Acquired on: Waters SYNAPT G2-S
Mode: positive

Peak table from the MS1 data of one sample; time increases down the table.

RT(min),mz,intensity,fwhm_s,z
2.39,193.905,2.3e2,12,-
2.39,154.992,2.1e2,3,-
2.39,178.907,1.5e2,7,-
2.39,262.859,1.5e2,4,-
2.39,220.934,6.9e1,11,-
2.40,135.992,2.6e2,10,-
2.40,413.263,2.0e2,13,-
2.40,166.957,2.0e2,13,-
2.40,124.956,2.0e2,3,-
2.40,109.970,1.4e2,15,-
2.40,114.984,1.2e2,8,-
2.40,140.067,1.0e2,7,-
2.42,241.880,3.8e2,5,-
2.42,98.970,3.0e2,4,-
2.42,179.927,2.0e2,17,-
2.42,236.937,1.9e2,4,-
2.42,176.984,1.7e2,8,-
2.42,161.011,1.7e2,19,-
2.42,142.960,1.0e2,12,-
2.42,194.952,7.6e1,12,-
2.43,184.992,2.0e2,5,-
2.43,96.972,2.0e2,8,-
2.43,93.974,1.9e2,13,-
2.43,189.937,1.7e2,8,-
2.43,152.058,1.3e2,5,-
2.43,141.002,1.2e2,5,-
2.45,140.967,2.1e2,19,-
2.45,114.967,1.6e2,8,-
2.46,181.932,2.9e2,5,-
2.46,279.863,1.6e2,11,-
2.46,247.887,1.4e2,7,-
2.46,243.884,1.0e2,8,-
2.48,192.948,3.2e2,9,-
2.48,138.971,2.5e2,21,-
2.48,156.962,1.4e2,5,-
2.48,126.987,1.2e2,24,-
2.49,182.960,2.7e2,12,-
2.49,98.984,1.8e2,12,-
2.49,103.956,1.6e2,13,-
2.49,202.894,1.4e2,8,-
